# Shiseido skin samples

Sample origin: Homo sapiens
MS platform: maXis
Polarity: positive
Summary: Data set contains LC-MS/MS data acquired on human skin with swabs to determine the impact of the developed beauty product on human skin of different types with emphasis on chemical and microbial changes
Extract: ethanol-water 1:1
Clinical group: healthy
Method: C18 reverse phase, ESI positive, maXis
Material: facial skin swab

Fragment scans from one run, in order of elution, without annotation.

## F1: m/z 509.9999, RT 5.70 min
m/z:119.085; relInt:156
m/z:168.980; relInt:166
m/z:440.416; relInt:148
m/z:451.486; relInt:226
m/z:461.002; relInt:160
m/z:473.278; relInt:133
m/z:498.495; relInt:755
m/z:499.487; relInt:170
m/z:507.500; relInt:1000
m/z:508.004; relInt:337

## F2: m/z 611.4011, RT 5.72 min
m/z:103.075; relInt:933
m/z:107.086; relInt:417
m/z:117.092; relInt:1000
m/z:131.108; relInt:510
m/z:161.114; relInt:402
m/z:177.108; relInt:299
m/z:221.142; relInt:311
m/z:334.835; relInt:349
m/z:462.983; relInt:302
m/z:608.308; relInt:440

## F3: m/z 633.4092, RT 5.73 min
m/z:89.058; relInt:475
m/z:117.092; relInt:1000
m/z:176.127; relInt:472
m/z:256.136; relInt:392
m/z:302.822; relInt:358
m/z:385.243; relInt:361
m/z:405.160; relInt:451
m/z:419.496; relInt:340
m/z:486.207; relInt:401
m/z:544.936; relInt:383

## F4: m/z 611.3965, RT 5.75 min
m/z:103.074; relInt:1000
m/z:117.093; relInt:547
m/z:131.112; relInt:453
m/z:141.096; relInt:340
m/z:178.116; relInt:409
m/z:280.327; relInt:365
m/z:297.201; relInt:381
m/z:305.026; relInt:299
m/z:358.166; relInt:296
m/z:487.810; relInt:336

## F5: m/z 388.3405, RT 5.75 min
m/z:239.124; relInt:109
m/z:269.247; relInt:672
m/z:270.249; relInt:184
m/z:275.126; relInt:105
m/z:290.892; relInt:105
m/z:348.961; relInt:106
m/z:352.876; relInt:102
m/z:377.887; relInt:101
m/z:386.336; relInt:106
m/z:388.340; relInt:1000

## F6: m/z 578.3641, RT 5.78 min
m/z:117.093; relInt:158
m/z:152.089; relInt:73
m/z:191.070; relInt:70
m/z:295.104; relInt:76
m/z:297.102; relInt:99
m/z:445.281; relInt:89
m/z:523.104; relInt:69
m/z:575.876; relInt:287
m/z:576.402; relInt:71
m/z:578.359; relInt:1000

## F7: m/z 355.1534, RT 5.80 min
m/z:142.939; relInt:94
m/z:209.114; relInt:27
m/z:255.229; relInt:48
m/z:267.107; relInt:62
m/z:294.214; relInt:38
m/z:313.194; relInt:52
m/z:337.295; relInt:31
m/z:353.222; relInt:50
m/z:353.359; relInt:60
m/z:355.152; relInt:1000

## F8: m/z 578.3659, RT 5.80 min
m/z:81.034; relInt:90
m/z:227.130; relInt:118
m/z:233.231; relInt:112
m/z:267.161; relInt:101
m/z:297.207; relInt:104
m/z:313.211; relInt:92
m/z:317.175; relInt:90
m/z:534.410; relInt:87
m/z:575.352; relInt:150
m/z:578.359; relInt:1000

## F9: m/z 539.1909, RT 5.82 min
m/z:159.080; relInt:132
m/z:177.111; relInt:144
m/z:295.222; relInt:127
m/z:433.937; relInt:151
m/z:451.493; relInt:130
m/z:497.251; relInt:136
m/z:507.492; relInt:196
m/z:519.000; relInt:234
m/z:521.340; relInt:149
m/z:539.187; relInt:1000

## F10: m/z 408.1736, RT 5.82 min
m/z:95.087; relInt:247
m/z:257.124; relInt:253
m/z:261.184; relInt:245
m/z:285.150; relInt:222
m/z:288.189; relInt:260
m/z:303.164; relInt:262
m/z:359.194; relInt:216
m/z:367.152; relInt:507
m/z:377.143; relInt:218
m/z:385.161; relInt:1000

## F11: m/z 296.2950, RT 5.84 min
m/z:176.090; relInt:44
m/z:207.099; relInt:97
m/z:221.221; relInt:64
m/z:237.086; relInt:71
m/z:268.092; relInt:84
m/z:296.296; relInt:1000

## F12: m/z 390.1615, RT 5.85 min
m/z:269.246; relInt:1000
m/z:270.249; relInt:269
m/z:291.307; relInt:168
m/z:305.194; relInt:185
m/z:316.850; relInt:146
m/z:352.879; relInt:159
m/z:367.140; relInt:340
m/z:370.877; relInt:167
m/z:385.171; relInt:171
m/z:388.342; relInt:912

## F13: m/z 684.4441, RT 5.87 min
m/z:103.076; relInt:495
m/z:117.092; relInt:457
m/z:131.109; relInt:414
m/z:161.119; relInt:1000
m/z:165.089; relInt:307
m/z:191.132; relInt:286
m/z:257.145; relInt:271
m/z:463.301; relInt:425
m/z:681.434; relInt:357
m/z:682.414; relInt:304

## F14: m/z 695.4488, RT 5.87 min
m/z:103.077; relInt:912
m/z:117.093; relInt:1000
m/z:143.101; relInt:450
m/z:147.102; relInt:500
m/z:163.124; relInt:433
m/z:183.039; relInt:441
m/z:562.950; relInt:584
m/z:657.050; relInt:475
m/z:692.965; relInt:966
m/z:693.462; relInt:866

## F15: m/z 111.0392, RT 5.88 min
m/z:79.016; relInt:631
m/z:99.013; relInt:695
m/z:103.077; relInt:241
m/z:105.012; relInt:1000

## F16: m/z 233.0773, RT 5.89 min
m/z:109.927; relInt:310
m/z:177.113; relInt:181
m/z:179.106; relInt:148
m/z:187.069; relInt:211
m/z:198.041; relInt:159
m/z:233.077; relInt:1000

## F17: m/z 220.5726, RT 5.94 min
m/z:95.087; relInt:207
m/z:105.033; relInt:1000
m/z:105.059; relInt:292
m/z:179.003; relInt:468
m/z:185.045; relInt:189
m/z:197.013; relInt:422
m/z:209.069; relInt:450
m/z:215.031; relInt:427
m/z:216.023; relInt:56

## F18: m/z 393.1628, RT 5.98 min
m/z:223.134; relInt:516
m/z:225.156; relInt:720
m/z:238.118; relInt:439
m/z:241.153; relInt:541
m/z:290.868; relInt:459
m/z:297.239; relInt:1000
m/z:303.210; relInt:476
m/z:331.215; relInt:533
m/z:332.221; relInt:667
m/z:349.224; relInt:439

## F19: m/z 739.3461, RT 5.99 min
m/z:83.075; relInt:227
m/z:195.030; relInt:244
m/z:353.195; relInt:236
m/z:399.177; relInt:610
m/z:405.274; relInt:261
m/z:433.153; relInt:1000
m/z:451.161; relInt:391
m/z:513.106; relInt:686
m/z:514.117; relInt:301
m/z:739.345; relInt:820

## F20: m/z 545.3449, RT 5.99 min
m/z:175.099; relInt:480
m/z:177.170; relInt:344
m/z:270.182; relInt:341
m/z:292.167; relInt:328
m/z:400.201; relInt:344
m/z:509.988; relInt:314
m/z:525.244; relInt:311
m/z:543.294; relInt:308
m/z:543.326; relInt:500
m/z:545.349; relInt:1000

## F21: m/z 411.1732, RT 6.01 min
m/z:159.063; relInt:196
m/z:259.150; relInt:175
m/z:261.184; relInt:228
m/z:311.195; relInt:166
m/z:349.221; relInt:222
m/z:369.187; relInt:218
m/z:393.353; relInt:248
m/z:399.157; relInt:179
m/z:403.230; relInt:192
m/z:411.176; relInt:1000

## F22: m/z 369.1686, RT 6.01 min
m/z:101.059; relInt:42
m/z:119.080; relInt:51
m/z:142.914; relInt:34
m/z:142.938; relInt:197
m/z:160.951; relInt:73
m/z:232.187; relInt:35
m/z:253.041; relInt:38
m/z:260.273; relInt:42
m/z:313.167; relInt:40
m/z:369.168; relInt:1000

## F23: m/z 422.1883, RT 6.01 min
m/z:243.162; relInt:96
m/z:301.215; relInt:90
m/z:317.176; relInt:200
m/z:319.209; relInt:122
m/z:322.310; relInt:1000
m/z:381.160; relInt:257
m/z:381.218; relInt:89
m/z:382.168; relInt:147
m/z:399.173; relInt:491
m/z:400.168; relInt:165

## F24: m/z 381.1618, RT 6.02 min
m/z:225.153; relInt:148
m/z:241.151; relInt:121
m/z:243.161; relInt:141
m/z:261.171; relInt:214
m/z:283.201; relInt:115
m/z:301.206; relInt:610
m/z:319.214; relInt:234
m/z:335.184; relInt:121
m/z:363.148; relInt:318
m/z:381.165; relInt:1000

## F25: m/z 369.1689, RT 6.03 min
m/z:127.107; relInt:66
m/z:142.940; relInt:426
m/z:143.939; relInt:61
m/z:197.153; relInt:56
m/z:243.053; relInt:68
m/z:263.085; relInt:60
m/z:283.174; relInt:57
m/z:303.153; relInt:77
m/z:335.192; relInt:144
m/z:369.167; relInt:1000

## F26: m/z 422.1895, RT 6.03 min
m/z:173.113; relInt:125
m/z:301.210; relInt:182
m/z:317.176; relInt:151
m/z:319.221; relInt:147
m/z:322.311; relInt:806
m/z:322.368; relInt:136
m/z:381.166; relInt:755
m/z:399.172; relInt:1000
m/z:400.176; relInt:190
m/z:413.839; relInt:135

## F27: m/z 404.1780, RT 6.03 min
m/z:123.117; relInt:237
m/z:169.096; relInt:221
m/z:270.238; relInt:305
m/z:301.205; relInt:478
m/z:319.212; relInt:292
m/z:381.160; relInt:1000
m/z:383.193; relInt:239
m/z:384.161; relInt:349
m/z:399.173; relInt:590
m/z:402.367; relInt:219

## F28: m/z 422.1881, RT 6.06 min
m/z:125.079; relInt:172
m/z:182.118; relInt:207
m/z:218.939; relInt:195
m/z:317.177; relInt:285
m/z:319.227; relInt:270
m/z:341.262; relInt:438
m/z:342.276; relInt:191
m/z:351.190; relInt:176
m/z:365.133; relInt:178
m/z:399.177; relInt:1000

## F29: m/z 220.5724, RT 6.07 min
m/z:105.035; relInt:1000
m/z:106.032; relInt:60
m/z:160.991; relInt:120
m/z:176.022; relInt:41
m/z:179.001; relInt:110
m/z:180.008; relInt:51
m/z:197.013; relInt:242
m/z:198.014; relInt:60
m/z:209.064; relInt:151
m/z:215.023; relInt:473

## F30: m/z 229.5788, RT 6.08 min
m/z:105.034; relInt:1000
m/z:106.040; relInt:269
m/z:150.967; relInt:255
m/z:155.107; relInt:275
m/z:161.001; relInt:427
m/z:163.075; relInt:407
m/z:179.003; relInt:284
m/z:197.010; relInt:530
m/z:212.067; relInt:441
m/z:215.018; relInt:613

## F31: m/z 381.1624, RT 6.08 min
m/z:115.078; relInt:380
m/z:292.009; relInt:209
m/z:296.831; relInt:342
m/z:301.216; relInt:472
m/z:312.180; relInt:330
m/z:319.218; relInt:385
m/z:323.238; relInt:261
m/z:339.127; relInt:209
m/z:365.134; relInt:336
m/z:381.164; relInt:1000

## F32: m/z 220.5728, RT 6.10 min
m/z:105.033; relInt:1000
m/z:160.994; relInt:146
m/z:179.001; relInt:124
m/z:197.014; relInt:344
m/z:205.143; relInt:97
m/z:209.065; relInt:407
m/z:212.982; relInt:100
m/z:215.021; relInt:644
m/z:216.024; relInt:125
m/z:218.084; relInt:164

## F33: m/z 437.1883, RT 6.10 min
m/z:243.164; relInt:78
m/z:259.160; relInt:87
m/z:261.172; relInt:121
m/z:287.192; relInt:189
m/z:331.217; relInt:153
m/z:341.263; relInt:212
m/z:357.233; relInt:180
m/z:375.242; relInt:202
m/z:421.218; relInt:120
m/z:437.189; relInt:1000

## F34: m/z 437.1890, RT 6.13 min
m/z:225.156; relInt:136
m/z:240.111; relInt:98
m/z:243.162; relInt:184
m/z:261.174; relInt:120
m/z:279.186; relInt:138
m/z:341.258; relInt:137
m/z:357.230; relInt:107
m/z:375.240; relInt:382
m/z:421.224; relInt:203
m/z:437.192; relInt:1000

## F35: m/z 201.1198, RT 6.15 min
m/z:97.964; relInt:76
m/z:113.988; relInt:252
m/z:155.977; relInt:252
m/z:168.016; relInt:378
m/z:173.027; relInt:1000
m/z:186.049; relInt:275
m/z:191.036; relInt:744
m/z:193.194; relInt:324

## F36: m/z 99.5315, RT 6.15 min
m/z:97.031; relInt:1000
m/z:99.529; relInt:840

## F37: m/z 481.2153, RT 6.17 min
m/z:225.152; relInt:62
m/z:241.146; relInt:49
m/z:243.164; relInt:75
m/z:261.174; relInt:79
m/z:287.189; relInt:47
m/z:331.216; relInt:106
m/z:375.242; relInt:76
m/z:401.262; relInt:114
m/z:419.266; relInt:165
m/z:481.216; relInt:1000

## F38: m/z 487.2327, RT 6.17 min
m/z:133.084; relInt:27
m/z:151.103; relInt:18
m/z:270.139; relInt:19
m/z:355.173; relInt:18
m/z:367.281; relInt:17
m/z:383.283; relInt:17
m/z:407.281; relInt:18
m/z:407.331; relInt:18
m/z:485.212; relInt:57
m/z:487.233; relInt:1000

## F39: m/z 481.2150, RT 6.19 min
m/z:261.180; relInt:62
m/z:269.180; relInt:95
m/z:287.190; relInt:111
m/z:313.206; relInt:57
m/z:331.215; relInt:69
m/z:375.241; relInt:67
m/z:401.254; relInt:169
m/z:419.273; relInt:78
m/z:420.280; relInt:68
m/z:481.215; relInt:1000

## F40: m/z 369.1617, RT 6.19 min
m/z:136.923; relInt:257
m/z:154.930; relInt:198
m/z:172.942; relInt:402
m/z:190.950; relInt:425
m/z:233.065; relInt:172
m/z:234.977; relInt:158
m/z:268.264; relInt:234
m/z:351.204; relInt:196
m/z:367.272; relInt:206
m/z:369.163; relInt:1000

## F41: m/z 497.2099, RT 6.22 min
m/z:210.957; relInt:144
m/z:239.097; relInt:182
m/z:272.954; relInt:176
m/z:275.116; relInt:387
m/z:293.127; relInt:351
m/z:294.131; relInt:137
m/z:323.091; relInt:184
m/z:385.079; relInt:178
m/z:403.092; relInt:136
m/z:497.210; relInt:1000

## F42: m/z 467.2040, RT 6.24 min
m/z:198.962; relInt:209
m/z:242.952; relInt:133
m/z:245.070; relInt:66
m/z:271.829; relInt:73
m/z:288.160; relInt:59
m/z:302.983; relInt:71
m/z:311.088; relInt:238
m/z:355.081; relInt:360
m/z:357.077; relInt:58
m/z:467.202; relInt:1000

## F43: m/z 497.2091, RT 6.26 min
m/z:89.060; relInt:134
m/z:165.091; relInt:139
m/z:272.958; relInt:124
m/z:275.119; relInt:468
m/z:287.063; relInt:197
m/z:290.970; relInt:140
m/z:293.129; relInt:410
m/z:385.091; relInt:138
m/z:403.089; relInt:124
m/z:497.207; relInt:1000

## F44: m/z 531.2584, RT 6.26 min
m/z:89.058; relInt:69
m/z:153.092; relInt:80
m/z:283.171; relInt:102
m/z:411.302; relInt:67
m/z:451.362; relInt:107
m/z:498.495; relInt:65
m/z:507.503; relInt:88
m/z:529.347; relInt:119
m/z:529.398; relInt:69
m/z:531.260; relInt:1000

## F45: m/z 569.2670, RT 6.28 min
m/z:207.054; relInt:60
m/z:233.073; relInt:116
m/z:287.193; relInt:100
m/z:357.234; relInt:69
m/z:401.256; relInt:56
m/z:445.285; relInt:53
m/z:489.311; relInt:269
m/z:490.318; relInt:118
m/z:567.216; relInt:87
m/z:569.267; relInt:1000

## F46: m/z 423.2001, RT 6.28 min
m/z:85.100; relInt:132
m/z:113.132; relInt:155
m/z:152.982; relInt:111
m/z:187.114; relInt:117
m/z:198.993; relInt:128
m/z:199.994; relInt:117
m/z:217.000; relInt:154
m/z:283.059; relInt:108
m/z:367.138; relInt:117
m/z:423.197; relInt:1000

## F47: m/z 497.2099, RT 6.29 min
m/z:115.110; relInt:273
m/z:137.062; relInt:271
m/z:275.117; relInt:774
m/z:293.124; relInt:284
m/z:295.118; relInt:387
m/z:387.300; relInt:301
m/z:408.662; relInt:322
m/z:476.937; relInt:291
m/z:495.220; relInt:322
m/z:497.209; relInt:1000

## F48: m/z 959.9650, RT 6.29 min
m/z:133.086; relInt:719
m/z:189.052; relInt:538
m/z:195.139; relInt:491
m/z:211.104; relInt:486
m/z:363.195; relInt:562
m/z:419.738; relInt:661
m/z:423.189; relInt:515
m/z:428.058; relInt:480
m/z:569.263; relInt:1000
m/z:661.911; relInt:562

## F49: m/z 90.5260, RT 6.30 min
m/z:79.017; relInt:1000

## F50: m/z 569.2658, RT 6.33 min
m/z:117.096; relInt:89
m/z:207.049; relInt:104
m/z:227.202; relInt:138
m/z:251.085; relInt:125
m/z:347.112; relInt:105
m/z:445.275; relInt:90
m/z:489.308; relInt:410
m/z:490.311; relInt:110
m/z:567.216; relInt:553
m/z:569.266; relInt:1000

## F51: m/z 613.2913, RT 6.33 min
m/z:207.052; relInt:37
m/z:233.068; relInt:100
m/z:251.076; relInt:80
m/z:269.182; relInt:103
m/z:331.216; relInt:47
m/z:445.280; relInt:122
m/z:533.338; relInt:166
m/z:534.347; relInt:61
m/z:606.370; relInt:38
m/z:613.291; relInt:1000

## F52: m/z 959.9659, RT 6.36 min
m/z:169.099; relInt:295
m/z:293.214; relInt:457
m/z:385.231; relInt:305
m/z:393.184; relInt:343
m/z:521.341; relInt:349
m/z:580.035; relInt:343
m/z:683.816; relInt:308
m/z:719.574; relInt:302
m/z:917.615; relInt:317
m/z:959.964; relInt:1000

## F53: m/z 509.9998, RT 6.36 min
m/z:306.876; relInt:504
m/z:319.377; relInt:532
m/z:339.938; relInt:422
m/z:343.367; relInt:459
m/z:493.009; relInt:445
m/z:495.382; relInt:519
m/z:499.506; relInt:491
m/z:507.483; relInt:1000
m/z:507.511; relInt:798
m/z:508.347; relInt:454

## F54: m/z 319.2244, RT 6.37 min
m/z:101.060; relInt:637
m/z:131.086; relInt:838
m/z:179.137; relInt:585
m/z:180.017; relInt:650
m/z:214.927; relInt:526
m/z:241.932; relInt:708
m/z:286.099; relInt:1000
m/z:299.152; relInt:500
m/z:303.152; relInt:123
m/z:317.150; relInt:279

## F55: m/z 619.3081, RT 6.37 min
m/z:253.218; relInt:32
m/z:309.128; relInt:38
m/z:360.369; relInt:30
m/z:398.863; relInt:30
m/z:410.255; relInt:29
m/z:467.829; relInt:30
m/z:499.363; relInt:61
m/z:610.298; relInt:32
m/z:617.362; relInt:67
m/z:619.309; relInt:1000

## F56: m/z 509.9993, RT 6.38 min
m/z:105.068; relInt:255
m/z:145.130; relInt:258
m/z:209.118; relInt:253
m/z:317.186; relInt:290
m/z:350.854; relInt:253
m/z:407.817; relInt:338
m/z:451.484; relInt:471
m/z:498.494; relInt:425
m/z:499.487; relInt:274
m/z:507.504; relInt:1000

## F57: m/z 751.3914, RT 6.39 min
m/z:262.169; relInt:45
m/z:371.178; relInt:38
m/z:493.239; relInt:43
m/z:505.277; relInt:40
m/z:631.440; relInt:62
m/z:670.502; relInt:40
m/z:742.480; relInt:46
m/z:748.791; relInt:48
m/z:749.436; relInt:56
m/z:751.390; relInt:1000

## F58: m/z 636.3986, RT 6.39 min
m/z:171.076; relInt:481
m/z:177.111; relInt:426
m/z:211.107; relInt:356
m/z:225.071; relInt:356
m/z:539.415; relInt:567
m/z:540.426; relInt:635
m/z:556.449; relInt:1000
m/z:557.443; relInt:711
m/z:626.798; relInt:487
m/z:633.423; relInt:388

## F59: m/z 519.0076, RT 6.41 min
m/z:133.087; relInt:219
m/z:245.151; relInt:215
m/z:412.999; relInt:172
m/z:466.788; relInt:168
m/z:498.501; relInt:878
m/z:499.000; relInt:208
m/z:507.501; relInt:439
m/z:507.996; relInt:284
m/z:517.275; relInt:177
m/z:517.365; relInt:1000

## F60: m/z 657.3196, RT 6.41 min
m/z:135.116; relInt:424
m/z:137.136; relInt:408
m/z:163.133; relInt:375
m/z:209.151; relInt:343
m/z:374.032; relInt:337
m/z:561.394; relInt:978
m/z:562.394; relInt:411
m/z:655.268; relInt:340
m/z:655.420; relInt:583
m/z:657.319; relInt:1000

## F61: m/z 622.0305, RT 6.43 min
m/z:133.087; relInt:172
m/z:177.109; relInt:153
m/z:302.171; relInt:148
m/z:435.974; relInt:173
m/z:455.987; relInt:167
m/z:486.245; relInt:140
m/z:619.394; relInt:245
m/z:619.442; relInt:302
m/z:620.430; relInt:163
m/z:622.026; relInt:1000

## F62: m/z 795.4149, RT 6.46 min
m/z:365.080; relInt:172
m/z:400.099; relInt:209
m/z:415.278; relInt:189
m/z:435.456; relInt:179
m/z:492.915; relInt:198
m/z:535.144; relInt:186
m/z:585.693; relInt:174
m/z:604.254; relInt:155
m/z:694.478; relInt:174
m/z:795.408; relInt:1000

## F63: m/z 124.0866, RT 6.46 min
m/z:123.101; relInt:216
m/z:124.038; relInt:178
m/z:124.087; relInt:1000

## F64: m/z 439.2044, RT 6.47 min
m/z:121.108; relInt:85
m/z:261.175; relInt:120
m/z:301.198; relInt:92
m/z:341.234; relInt:164
m/z:359.252; relInt:473
m/z:360.258; relInt:101
m/z:377.264; relInt:133
m/z:421.194; relInt:384
m/z:437.294; relInt:94
m/z:439.203; relInt:1000

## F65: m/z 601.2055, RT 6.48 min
m/z:107.080; relInt:46
m/z:172.130; relInt:51
m/z:177.113; relInt:52
m/z:233.076; relInt:123
m/z:355.238; relInt:49
m/z:381.092; relInt:119
m/z:406.244; relInt:42
m/z:480.168; relInt:60
m/z:555.325; relInt:39
m/z:601.205; relInt:1000

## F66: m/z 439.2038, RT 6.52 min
m/z:225.157; relInt:67
m/z:243.161; relInt:167
m/z:254.148; relInt:65
m/z:279.187; relInt:109
m/z:301.215; relInt:111
m/z:359.243; relInt:411
m/z:360.252; relInt:150
m/z:421.197; relInt:252
m/z:422.203; relInt:95
m/z:439.205; relInt:1000

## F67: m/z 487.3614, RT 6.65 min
m/z:160.071; relInt:15
m/z:198.188; relInt:20
m/z:232.125; relInt:15
m/z:307.146; relInt:15
m/z:408.707; relInt:13
m/z:458.987; relInt:18
m/z:462.286; relInt:14
m/z:485.346; relInt:39
m/z:485.404; relInt:17
m/z:487.359; relInt:1000

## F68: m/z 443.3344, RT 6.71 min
m/z:178.091; relInt:27
m/z:179.076; relInt:31
m/z:194.901; relInt:36
m/z:245.142; relInt:33
m/z:253.908; relInt:25
m/z:259.036; relInt:26
m/z:315.097; relInt:40
m/z:396.072; relInt:40
m/z:435.308; relInt:31
m/z:443.335; relInt:1000

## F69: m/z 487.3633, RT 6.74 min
m/z:183.127; relInt:112
m/z:234.168; relInt:117
m/z:248.247; relInt:93
m/z:293.904; relInt:89
m/z:296.162; relInt:104
m/z:312.142; relInt:87
m/z:342.228; relInt:91
m/z:395.229; relInt:189
m/z:400.019; relInt:91
m/z:487.363; relInt:1000

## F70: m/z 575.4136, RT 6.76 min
m/z:111.079; relInt:97
m/z:196.086; relInt:153
m/z:209.076; relInt:99
m/z:229.157; relInt:104
m/z:298.166; relInt:116
m/z:480.947; relInt:98
m/z:518.926; relInt:99
m/z:519.031; relInt:106
m/z:572.313; relInt:164
m/z:575.412; relInt:1000

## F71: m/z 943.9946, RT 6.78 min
m/z:104.108; relInt:150
m/z:281.131; relInt:127
m/z:331.245; relInt:133
m/z:635.303; relInt:129
m/z:783.221; relInt:112
m/z:803.495; relInt:117
m/z:853.483; relInt:112
m/z:872.720; relInt:147
m/z:941.616; relInt:117
m/z:943.997; relInt:1000

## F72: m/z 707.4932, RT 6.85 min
m/z:83.048; relInt:44
m/z:275.873; relInt:50
m/z:295.262; relInt:46
m/z:299.271; relInt:42
m/z:311.296; relInt:45
m/z:325.267; relInt:54
m/z:422.196; relInt:43
m/z:498.325; relInt:45
m/z:705.460; relInt:51
m/z:707.492; relInt:1000

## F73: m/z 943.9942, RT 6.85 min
m/z:356.723; relInt:68
m/z:427.206; relInt:105
m/z:439.211; relInt:68
m/z:471.317; relInt:65
m/z:517.251; relInt:56
m/z:665.074; relInt:58
m/z:730.418; relInt:63
m/z:825.402; relInt:61
m/z:922.093; relInt:57
m/z:943.991; relInt:1000

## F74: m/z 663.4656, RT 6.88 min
m/z:271.213; relInt:55
m/z:381.711; relInt:68
m/z:439.200; relInt:101
m/z:440.204; relInt:69
m/z:457.222; relInt:53
m/z:547.279; relInt:57
m/z:655.445; relInt:53
m/z:660.515; relInt:55
m/z:661.437; relInt:57
m/z:663.464; relInt:1000

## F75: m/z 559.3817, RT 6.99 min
m/z:95.086; relInt:27
m/z:101.100; relInt:27
m/z:133.084; relInt:43
m/z:340.170; relInt:26
m/z:440.334; relInt:25
m/z:473.225; relInt:29
m/z:556.376; relInt:39
m/z:556.997; relInt:35
m/z:557.317; relInt:28
m/z:559.380; relInt:1000

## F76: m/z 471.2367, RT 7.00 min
m/z:177.112; relInt:24
m/z:181.109; relInt:24
m/z:252.277; relInt:22
m/z:391.287; relInt:28
m/z:391.337; relInt:77
m/z:392.349; relInt:25
m/z:427.277; relInt:29
m/z:469.198; relInt:32
m/z:469.334; relInt:44
m/z:471.237; relInt:1000

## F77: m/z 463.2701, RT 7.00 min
m/z:177.111; relInt:79
m/z:221.142; relInt:87
m/z:251.165; relInt:89
m/z:271.198; relInt:155
m/z:297.084; relInt:81
m/z:365.307; relInt:145
m/z:383.314; relInt:1000
m/z:384.319; relInt:87
m/z:403.277; relInt:157
m/z:449.252; relInt:99

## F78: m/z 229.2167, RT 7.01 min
m/z:97.102; relInt:167
m/z:135.105; relInt:129
m/z:174.100; relInt:218
m/z:178.004; relInt:160
m/z:195.029; relInt:163
m/z:229.213; relInt:1000

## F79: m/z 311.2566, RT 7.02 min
m/z:223.199; relInt:68
m/z:227.207; relInt:82
m/z:235.169; relInt:79
m/z:271.201; relInt:80
m/z:280.325; relInt:66
m/z:291.275; relInt:74
m/z:293.273; relInt:134
m/z:309.142; relInt:100
m/z:309.207; relInt:125
m/z:311.257; relInt:1000

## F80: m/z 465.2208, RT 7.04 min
m/z:253.186; relInt:383
m/z:271.191; relInt:312
m/z:305.198; relInt:364
m/z:315.216; relInt:215
m/z:326.849; relInt:255
m/z:383.308; relInt:312
m/z:403.277; relInt:230
m/z:441.236; relInt:230
m/z:445.205; relInt:264
m/z:465.221; relInt:1000

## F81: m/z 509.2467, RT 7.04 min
m/z:251.168; relInt:138
m/z:253.183; relInt:98
m/z:271.196; relInt:105
m/z:289.205; relInt:146
m/z:360.252; relInt:111
m/z:403.277; relInt:179
m/z:425.313; relInt:111
m/z:447.292; relInt:208
m/z:498.506; relInt:137
m/z:509.243; relInt:1000

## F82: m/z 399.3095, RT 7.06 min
m/z:149.023; relInt:528
m/z:166.125; relInt:116
m/z:167.029; relInt:100
m/z:224.109; relInt:99
m/z:240.104; relInt:270
m/z:266.080; relInt:113
m/z:267.088; relInt:127
m/z:296.125; relInt:154
m/z:315.140; relInt:103
m/z:399.309; relInt:1000

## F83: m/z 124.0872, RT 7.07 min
m/z:123.092; relInt:136
m/z:123.255; relInt:55
m/z:124.087; relInt:1000

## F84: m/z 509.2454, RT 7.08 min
m/z:253.183; relInt:81
m/z:271.191; relInt:109
m/z:308.213; relInt:61
m/z:315.220; relInt:74
m/z:427.345; relInt:49
m/z:429.291; relInt:198
m/z:447.301; relInt:144
m/z:498.490; relInt:73
m/z:507.491; relInt:49
m/z:509.246; relInt:1000

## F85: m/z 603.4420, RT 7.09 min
m/z:121.101; relInt:85
m/z:123.089; relInt:47
m/z:124.078; relInt:48
m/z:227.233; relInt:65
m/z:283.264; relInt:66
m/z:301.153; relInt:53
m/z:497.925; relInt:51
m/z:578.349; relInt:52
m/z:601.411; relInt:96
m/z:603.442; relInt:1000

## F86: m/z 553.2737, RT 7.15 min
m/z:189.043; relInt:60
m/z:233.070; relInt:95
m/z:283.267; relInt:90
m/z:287.193; relInt:67
m/z:315.218; relInt:109
m/z:403.272; relInt:141
m/z:465.848; relInt:62
m/z:473.317; relInt:209
m/z:474.323; relInt:65
m/z:553.271; relInt:1000

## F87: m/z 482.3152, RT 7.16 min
m/z:107.083; relInt:342
m/z:166.100; relInt:284
m/z:173.131; relInt:252
m/z:221.140; relInt:255
m/z:254.140; relInt:391
m/z:265.239; relInt:267
m/z:327.201; relInt:356
m/z:334.199; relInt:261
m/z:354.774; relInt:287
m/z:482.315; relInt:1000

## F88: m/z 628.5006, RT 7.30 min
m/z:325.271; relInt:1000
m/z:326.275; relInt:237
m/z:327.276; relInt:49
m/z:611.478; relInt:38
m/z:612.498; relInt:22
m/z:628.502; relInt:116

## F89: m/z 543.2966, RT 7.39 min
m/z:239.138; relInt:48
m/z:273.178; relInt:52
m/z:283.260; relInt:97
m/z:312.255; relInt:50
m/z:396.143; relInt:53
m/z:423.345; relInt:303
m/z:424.354; relInt:73
m/z:426.346; relInt:64
m/z:446.045; relInt:62
m/z:543.297; relInt:1000

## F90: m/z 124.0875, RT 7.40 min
m/z:123.093; relInt:89
m/z:124.038; relInt:132
m/z:124.087; relInt:1000
m/z:124.470; relInt:26

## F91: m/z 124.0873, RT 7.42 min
m/z:123.171; relInt:30
m/z:124.035; relInt:174
m/z:124.087; relInt:1000

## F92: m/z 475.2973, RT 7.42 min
m/z:123.117; relInt:282
m/z:251.045; relInt:451
m/z:252.046; relInt:183
m/z:307.110; relInt:479
m/z:363.172; relInt:1000
m/z:419.232; relInt:879
m/z:471.339; relInt:176
m/z:472.355; relInt:210
m/z:473.327; relInt:167
m/z:475.291; relInt:786

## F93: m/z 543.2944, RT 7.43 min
m/z:186.113; relInt:32
m/z:310.922; relInt:37
m/z:311.147; relInt:33
m/z:325.281; relInt:39
m/z:351.047; relInt:43
m/z:365.308; relInt:83
m/z:423.346; relInt:451
m/z:424.354; relInt:80
m/z:440.365; relInt:49
m/z:543.295; relInt:1000

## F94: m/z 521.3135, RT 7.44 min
m/z:133.100; relInt:42
m/z:225.022; relInt:42
m/z:441.356; relInt:1000
m/z:441.450; relInt:52
m/z:442.352; relInt:101
m/z:443.360; relInt:91
m/z:443.456; relInt:53
m/z:507.498; relInt:65
m/z:519.261; relInt:128
m/z:521.308; relInt:43

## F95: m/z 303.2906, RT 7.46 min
m/z:85.102; relInt:1000
m/z:86.101; relInt:113
m/z:113.140; relInt:336
m/z:169.198; relInt:213
m/z:170.196; relInt:108
m/z:201.183; relInt:155
m/z:227.241; relInt:208
m/z:247.221; relInt:163
m/z:285.272; relInt:186
m/z:303.288; relInt:105

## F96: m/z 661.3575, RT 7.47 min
m/z:101.097; relInt:28
m/z:143.109; relInt:32
m/z:178.094; relInt:42
m/z:325.205; relInt:32
m/z:325.270; relInt:98
m/z:407.260; relInt:29
m/z:541.400; relInt:89
m/z:542.412; relInt:67
m/z:581.397; relInt:41
m/z:661.358; relInt:1000

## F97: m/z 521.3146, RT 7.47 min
m/z:192.123; relInt:79
m/z:253.113; relInt:139
m/z:302.888; relInt:82
m/z:315.216; relInt:85
m/z:322.857; relInt:84
m/z:344.668; relInt:92
m/z:423.348; relInt:79
m/z:441.356; relInt:1000
m/z:442.361; relInt:228
m/z:519.248; relInt:90

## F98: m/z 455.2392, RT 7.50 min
m/z:142.938; relInt:139
m/z:147.113; relInt:90
m/z:355.303; relInt:79
m/z:375.147; relInt:89
m/z:386.994; relInt:93
m/z:393.289; relInt:109
m/z:397.187; relInt:81
m/z:435.734; relInt:102
m/z:453.325; relInt:148
m/z:455.241; relInt:1000

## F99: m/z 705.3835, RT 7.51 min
m/z:236.058; relInt:30
m/z:245.164; relInt:32
m/z:343.936; relInt:35
m/z:386.880; relInt:35
m/z:435.311; relInt:29
m/z:585.429; relInt:183
m/z:586.431; relInt:47
m/z:702.443; relInt:42
m/z:702.957; relInt:38
m/z:705.381; relInt:1000

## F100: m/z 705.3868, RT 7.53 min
m/z:101.062; relInt:30
m/z:133.088; relInt:36
m/z:151.111; relInt:28
m/z:239.072; relInt:28
m/z:283.117; relInt:37
m/z:585.427; relInt:60
m/z:586.437; relInt:41
m/z:644.023; relInt:33
m/z:703.397; relInt:28
m/z:705.381; relInt:1000
